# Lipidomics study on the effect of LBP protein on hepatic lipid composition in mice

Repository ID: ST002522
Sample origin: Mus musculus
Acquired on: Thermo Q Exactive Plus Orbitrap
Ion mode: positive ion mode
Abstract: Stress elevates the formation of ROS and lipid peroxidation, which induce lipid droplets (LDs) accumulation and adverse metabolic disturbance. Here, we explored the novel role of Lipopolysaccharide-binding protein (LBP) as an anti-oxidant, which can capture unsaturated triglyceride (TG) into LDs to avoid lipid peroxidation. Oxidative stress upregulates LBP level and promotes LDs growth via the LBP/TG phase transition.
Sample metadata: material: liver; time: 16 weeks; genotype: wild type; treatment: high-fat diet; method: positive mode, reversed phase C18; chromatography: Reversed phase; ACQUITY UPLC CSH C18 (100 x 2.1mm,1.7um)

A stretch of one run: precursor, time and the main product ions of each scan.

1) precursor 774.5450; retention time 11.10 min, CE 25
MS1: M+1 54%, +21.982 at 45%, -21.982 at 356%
# m/z (Th),height
81.0707,46
86.0579,28
93.0708,38
95.0863,41
97.0658,31
109.1021,32
120.9669,338
121.1018,34
145.9983,75
164.0090,478
176.9931,26
184.0742,239
307.3004,124
314.3065,73
414.2761,38
445.2723,35
463.2242,223
611.5451,75
633.5247,468
651.5359,68
731.5020,1000
774.5432,728

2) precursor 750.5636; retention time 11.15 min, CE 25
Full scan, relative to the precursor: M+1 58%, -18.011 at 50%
# m/z (Th),height
85.8989,20
88.1130,1000
151.8459,19
177.9403,17
189.0061,17
574.5124,27
707.4961,23
750.5583,76

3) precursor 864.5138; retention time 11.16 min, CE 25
# m/z (Th),height
86.0973,48
110.9356,15
125.0004,23
167.9798,56
184.0742,1000
185.0776,39
185.9919,11
199.1243,18
199.1434,12
401.9579,12
402.0166,11
651.5333,38
753.4816,16
796.5254,991

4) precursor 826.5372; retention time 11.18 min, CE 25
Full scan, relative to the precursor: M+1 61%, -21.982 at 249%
# m/z (Th),height
86.0973,16
95.0865,18
167.9808,57
184.0741,325
185.9918,41
263.2382,12
343.2599,21
346.2921,14
349.2143,30
457.2710,27
463.2264,70
522.2947,34
528.2471,58
551.5068,52
552.5107,127
553.5050,20
589.0643,16
767.5056,20
783.4946,29
788.8033,13
790.5137,25
826.5356,1000

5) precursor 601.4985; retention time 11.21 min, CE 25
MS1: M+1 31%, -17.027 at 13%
# m/z (Th),height
93.0707,1000
133.0863,964
469.6669,947

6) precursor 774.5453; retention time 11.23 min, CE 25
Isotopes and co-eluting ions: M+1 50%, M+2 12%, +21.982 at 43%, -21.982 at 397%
# m/z (Th),height
120.9670,189
145.9993,60
148.1602,46
157.8372,45
164.0094,357
184.0740,1000
185.0769,84
273.0681,50
282.2795,63
307.3012,92
314.3052,132
330.0781,59
463.2250,157
559.0660,49
581.7263,47
594.5853,120
612.6022,58
633.5265,384
636.3325,57
651.5345,56
731.4992,722
774.5409,624

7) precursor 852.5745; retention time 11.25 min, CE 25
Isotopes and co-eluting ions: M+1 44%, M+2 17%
# m/z (Th),height
81.0708,16
83.0864,15
86.0974,131
95.0862,31
97.1024,16
109.1024,23
146.9824,415
184.0743,111
185.0772,23
196.1384,15
226.9553,24
239.2381,22
441.2380,15
478.3296,38
506.3622,19
551.5063,114
577.5194,17
578.5232,50
579.5374,434
601.5192,426
725.5124,463
784.5861,1000

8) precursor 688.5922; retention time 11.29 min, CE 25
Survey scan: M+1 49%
# m/z (Th),height
89.0605,678
96.8781,424
102.1286,1000
133.0867,784
213.9655,368
253.9379,347
338.2762,559
359.0298,512
361.0244,684
431.0882,437
657.2145,404

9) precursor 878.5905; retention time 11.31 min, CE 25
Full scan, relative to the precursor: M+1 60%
# m/z (Th),height
86.0974,119
90.0640,31
95.0861,15
146.9824,400
467.2556,14
504.3475,36
506.3630,16
526.3293,11
577.5210,50
578.5234,66
579.5349,19
603.5375,17
604.5416,39
605.5526,198
627.5353,521
751.5280,469
810.6015,1000

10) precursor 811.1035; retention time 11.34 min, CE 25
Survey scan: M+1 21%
# m/z (Th),height
81.0709,16
83.0864,17
85.1022,11
86.0974,275
90.0640,28
95.0863,22
97.1020,16
109.1019,17
146.9824,1000
156.8760,11
184.0741,129
265.2537,18
267.2686,12
467.2552,60
469.2718,15
504.3496,12
506.3634,16
526.3293,15
605.5530,380
627.5347,998
628.5359,12
751.5275,702

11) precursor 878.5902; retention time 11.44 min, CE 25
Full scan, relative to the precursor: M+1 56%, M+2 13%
# m/z (Th),height
81.0707,20
86.0973,101
90.0646,32
90.0699,17
97.1019,13
146.9823,363
184.0742,38
467.2521,21
504.3442,34
545.9272,16
577.5242,70
578.5248,81
579.5337,50
603.5358,24
604.5358,50
605.5523,224
627.5351,497
751.5284,441
788.9425,14
810.4236,23
810.6021,1000
819.5137,17

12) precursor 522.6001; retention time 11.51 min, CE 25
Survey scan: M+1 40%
# m/z (Th),height
522.4157,7
522.4515,6
522.5990,1000
522.7460,6
522.7855,7

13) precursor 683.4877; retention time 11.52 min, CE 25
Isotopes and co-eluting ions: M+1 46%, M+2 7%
# m/z (Th),height
90.9776,31
153.8692,14
359.2588,20
615.4987,1000

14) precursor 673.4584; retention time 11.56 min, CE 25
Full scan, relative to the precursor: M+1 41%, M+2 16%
# m/z (Th),height
80.9488,1000
265.9665,23
335.1678,127
615.4991,585

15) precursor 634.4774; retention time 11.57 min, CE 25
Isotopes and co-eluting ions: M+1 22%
# m/z (Th),height
133.0865,336
313.2734,1000
374.6699,299
478.2589,319

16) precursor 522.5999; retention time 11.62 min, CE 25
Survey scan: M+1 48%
# m/z (Th),height
110.9209,6
130.6444,15
301.5379,16
398.2458,7
522.5995,1000

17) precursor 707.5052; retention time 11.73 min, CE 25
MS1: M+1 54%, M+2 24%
# m/z (Th),height
94.4315,110
127.6701,136
211.5515,130
301.5240,305
301.5665,432
707.5114,1000

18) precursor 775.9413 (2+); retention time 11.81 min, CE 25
# m/z (Th),height
86.2134,37
120.0048,19
132.9882,36
133.3098,23
147.1571,16
184.0741,98
185.0786,16
193.9761,20
242.0650,27
352.0627,524
634.5787,47
766.9404,107
775.9396,1000
836.3069,16
996.7437,36
1036.7833,17
1055.6759,19
1199.8176,643
1307.7916,25
1325.6854,18
1510.8743,28
1528.8710,43

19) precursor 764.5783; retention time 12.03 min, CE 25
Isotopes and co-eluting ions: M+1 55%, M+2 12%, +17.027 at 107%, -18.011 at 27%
# m/z (Th),height
102.1286,1000
150.8309,16
184.0747,17
194.1060,21
290.7873,18
332.3450,16
444.2828,16
465.3567,18
473.8058,16
623.5000,64

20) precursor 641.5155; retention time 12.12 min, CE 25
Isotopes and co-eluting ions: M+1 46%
# m/z (Th),height
85.1020,50
281.8880,13
314.3086,12
361.2719,15
477.3484,15
641.5110,1000

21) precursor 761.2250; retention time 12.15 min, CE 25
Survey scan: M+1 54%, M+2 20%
# m/z (Th),height
91.0583,142
167.0563,265
184.0742,1000
225.0443,112
239.0961,197
240.0971,129
299.0631,527
300.0636,471
301.0610,418
302.0615,163
356.0717,98
357.0695,100
359.0303,203
360.0304,233
361.0282,258
362.0274,150
417.0369,144
418.0361,111
430.0920,111
431.0924,95
432.0902,109
506.1083,94

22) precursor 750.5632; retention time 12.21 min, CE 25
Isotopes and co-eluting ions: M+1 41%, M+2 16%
# m/z (Th),height
88.1131,1000
93.0849,27
274.8376,35
407.9827,34
750.5657,49

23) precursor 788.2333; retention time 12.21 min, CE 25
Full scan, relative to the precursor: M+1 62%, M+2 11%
# m/z (Th),height
85.9626,25
86.0974,45
184.0742,1000
185.0778,84
229.8006,43
259.9792,25
536.4238,27

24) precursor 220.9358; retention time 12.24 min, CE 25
# m/z (Th),height
90.9776,1000
95.0500,21
119.0866,27
133.1021,22
136.9543,32
138.1781,20
161.0976,21
161.1329,30
203.1084,45
203.1444,33

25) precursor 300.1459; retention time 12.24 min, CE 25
# m/z (Th),height
77.9908,12
90.0296,12
106.0658,16
133.0878,17
300.1457,1000

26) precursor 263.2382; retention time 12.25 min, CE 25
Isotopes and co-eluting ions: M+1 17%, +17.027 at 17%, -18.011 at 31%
# m/z (Th),height
80.9489,95
81.0708,259
83.0866,59
95.0864,239
109.1020,170
119.0868,79
121.1021,120
123.1182,114
133.1021,124
135.1177,122
137.1338,88
147.1175,159
149.1337,103
151.1493,67
161.1341,101
163.1490,126
164.9214,124
175.1489,110
189.1642,69
217.1973,74
245.2276,651
263.2374,1000

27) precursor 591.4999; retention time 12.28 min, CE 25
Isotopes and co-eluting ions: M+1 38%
# m/z (Th),height
95.1287,14
110.9267,17
147.8691,20
295.2082,14
591.4971,1000

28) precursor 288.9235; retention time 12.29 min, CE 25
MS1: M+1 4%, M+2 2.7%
# m/z (Th),height
90.9775,1000
220.9100,13
220.9355,478

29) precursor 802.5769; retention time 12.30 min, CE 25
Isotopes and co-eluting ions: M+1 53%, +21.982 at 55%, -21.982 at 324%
# m/z (Th),height
81.0707,51
93.0711,46
120.9669,268
164.0092,470
184.0741,489
185.0786,55
230.0927,67
264.2713,86
282.2807,145
300.2901,102
318.3004,69
335.3329,118
447.7956,46
463.2252,214
604.6014,45
622.6170,528
639.5697,86
640.6234,163
661.5564,463
679.5702,79
759.5323,1000
802.5721,790

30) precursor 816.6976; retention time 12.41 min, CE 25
# m/z (Th),height
86.0974,47
125.0005,26
184.0741,1000
185.0775,100
186.0784,70

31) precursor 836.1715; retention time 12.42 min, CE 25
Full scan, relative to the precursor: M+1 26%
# m/z (Th),height
86.0973,125
146.9824,99
163.1430,12
612.6107,28
630.6209,16
652.6025,1000
776.5950,724

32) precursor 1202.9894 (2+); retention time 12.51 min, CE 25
# m/z (Th),height
83.3954,28
86.0974,96
89.9587,35
104.1078,23
146.9824,45
184.0741,12
198.0901,20
202.4035,12
229.7774,11
586.5921,11
604.6050,12
626.5875,503
627.5897,106
750.5801,813
750.7115,12
751.5845,157
809.6540,1000
809.8010,11
810.6572,226
1596.3215,37
1597.3330,26

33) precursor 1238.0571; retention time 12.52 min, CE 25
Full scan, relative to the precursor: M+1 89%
# m/z (Th),height
86.0975,19
160.8748,11
339.2910,15
361.2732,19
617.5143,557
626.5883,60
627.5915,26
643.5299,1000
750.5810,66
751.5852,30
809.6548,58
810.6558,32

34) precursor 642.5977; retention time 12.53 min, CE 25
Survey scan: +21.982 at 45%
# m/z (Th),height
110.9282,292
307.1137,269
340.2930,709
341.2956,1000
342.2997,601
369.3015,331
452.1269,253
607.5486,967

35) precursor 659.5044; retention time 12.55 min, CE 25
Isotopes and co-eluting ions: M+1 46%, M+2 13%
# m/z (Th),height
77.2049,164
80.3776,181
183.6085,156
226.6908,328
227.2734,155
301.5371,437
457.9784,175
659.5015,1000

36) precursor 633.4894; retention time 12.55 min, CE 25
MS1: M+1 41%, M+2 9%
# m/z (Th),height
78.6584,882
84.4465,587
88.6828,621
103.3261,553
125.1229,548
229.4531,1000
301.5369,895

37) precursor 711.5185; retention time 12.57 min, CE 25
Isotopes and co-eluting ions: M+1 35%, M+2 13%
# m/z (Th),height
90.9775,34
339.2914,19
361.2723,24
643.5300,1000

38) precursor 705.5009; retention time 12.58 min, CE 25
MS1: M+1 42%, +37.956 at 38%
# m/z (Th),height
84.9118,60
98.9857,18
230.7523,26
321.2109,535
339.2218,1000
339.2902,31
357.2321,54
362.2374,26
377.2379,103
381.2698,34
395.2468,65
659.4973,246

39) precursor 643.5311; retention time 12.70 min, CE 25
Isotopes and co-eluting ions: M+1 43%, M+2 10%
# m/z (Th),height
160.8746,12
160.8915,6
303.2303,6
337.2750,13
341.3067,13
359.2571,18
643.5281,1000

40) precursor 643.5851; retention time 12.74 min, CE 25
# m/z (Th),height
160.8742,654
160.8909,392
303.2293,334
337.2736,620
341.3060,609
359.2568,1000

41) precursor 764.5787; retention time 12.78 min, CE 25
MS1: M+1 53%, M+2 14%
# m/z (Th),height
95.0864,25
102.1286,1000
109.1028,18
226.1441,25
230.0525,26
313.2765,21
397.4611,22
465.3578,101
491.3774,24
577.5217,26
603.5381,33
604.2762,21
605.7744,20
623.5045,52
644.0463,20
749.6738,21

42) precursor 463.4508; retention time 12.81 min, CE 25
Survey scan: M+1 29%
# m/z (Th),height
115.8575,12
115.8676,7
360.0311,8
407.3864,9
463.4500,1000

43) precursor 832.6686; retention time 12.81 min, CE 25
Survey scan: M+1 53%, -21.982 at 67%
# m/z (Th),height
184.0745,6
208.1560,12
208.1808,6
226.7518,5
832.6666,1000

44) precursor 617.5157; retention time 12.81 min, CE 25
# m/z (Th),height
154.3852,1000

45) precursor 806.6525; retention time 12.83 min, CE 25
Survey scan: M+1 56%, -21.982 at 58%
# m/z (Th),height
89.6253,35
184.0742,45
201.6529,12
806.6510,1000

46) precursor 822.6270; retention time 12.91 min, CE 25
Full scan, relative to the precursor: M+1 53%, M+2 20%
# m/z (Th),height
88.1133,29
184.0739,45
276.7637,26
278.7831,25
822.6257,1000

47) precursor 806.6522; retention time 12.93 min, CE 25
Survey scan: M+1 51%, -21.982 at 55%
# m/z (Th),height
184.0741,23
806.6506,1000

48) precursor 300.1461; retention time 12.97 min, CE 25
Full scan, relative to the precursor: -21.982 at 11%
# m/z (Th),height
75.0339,14
83.0865,15
89.0607,20
89.8635,12
133.0870,20
144.8838,15
300.1455,1000

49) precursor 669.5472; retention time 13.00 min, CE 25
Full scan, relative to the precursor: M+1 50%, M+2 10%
# m/z (Th),height
203.2371,9
341.3062,17
363.2924,17
385.2712,14
669.5424,1000

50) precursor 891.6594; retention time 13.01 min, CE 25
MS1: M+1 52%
# m/z (Th),height
84.9525,32
86.0974,152
104.1078,18
146.9827,67
160.1434,11
191.1410,14
205.9088,10
273.9714,11
291.9821,10
600.6108,13
618.6227,12
640.6035,901
727.8027,10
764.5967,1000
814.4921,15
823.6693,859
823.8183,14
873.5569,26

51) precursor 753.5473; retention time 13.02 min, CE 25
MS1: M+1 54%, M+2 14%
# m/z (Th),height
96.1222,232
142.9500,195
384.1542,270
480.3746,381
746.1893,232
753.5443,1000

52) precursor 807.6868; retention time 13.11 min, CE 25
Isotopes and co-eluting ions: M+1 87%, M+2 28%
# m/z (Th),height
76.7698,126
98.2690,151
117.6417,112
184.0742,1000
229.4631,108
229.4874,207
283.9601,119

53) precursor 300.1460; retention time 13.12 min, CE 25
# m/z (Th),height
75.0343,12
89.0602,22
133.0860,25
139.0821,12
300.1456,1000

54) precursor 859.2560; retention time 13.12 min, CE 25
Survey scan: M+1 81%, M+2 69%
# m/z (Th),height
161.9695,592
197.2148,604
207.9981,667
228.9937,852
229.0179,735
398.9277,644
569.6459,568
574.4911,975
580.5377,1000
602.5221,738
642.4541,673
786.5508,701
798.6316,727

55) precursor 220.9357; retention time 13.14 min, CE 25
# m/z (Th),height
81.0712,24
90.9776,1000
97.0086,20
136.9544,18
161.1326,22
203.1071,25
203.1803,40

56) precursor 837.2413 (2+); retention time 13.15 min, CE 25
# m/z (Th),height
88.1130,1000
91.0582,138
167.0558,134
184.0744,184
239.0960,214
240.0968,185
241.0940,252
299.0629,230
300.0634,254
301.0609,332
301.5390,334
302.0615,187
355.0726,317
356.0719,456
357.0698,852
358.0696,521
359.0683,217
360.0711,132
361.0298,128
418.0383,136
431.0907,123
651.5350,189

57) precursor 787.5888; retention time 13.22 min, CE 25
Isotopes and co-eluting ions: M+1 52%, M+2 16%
# m/z (Th),height
86.0972,48
110.9268,24
125.0006,28
172.9990,17
175.2081,16
184.0742,1000
555.3161,18
787.5878,494

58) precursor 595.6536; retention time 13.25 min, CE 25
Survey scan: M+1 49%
# m/z (Th),height
88.1130,1000
90.9768,14
216.9670,16
279.1328,13
291.6890,13
311.3158,14
389.2813,14
417.3403,15
508.5469,454

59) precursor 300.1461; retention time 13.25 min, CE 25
# m/z (Th),height
75.0343,14
81.0703,14
83.0867,14
89.0606,15
102.9250,12
157.8170,13
168.9550,13
300.1455,1000

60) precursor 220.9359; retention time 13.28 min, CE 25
# m/z (Th),height
90.9775,1000
93.0711,18
107.0501,16
133.1027,19
135.1176,24
136.9546,19
157.1020,21
163.0766,17
168.9929,19
175.1125,25
175.1501,20
178.9771,19
203.1079,21
203.1444,25
203.1797,30
206.1646,26
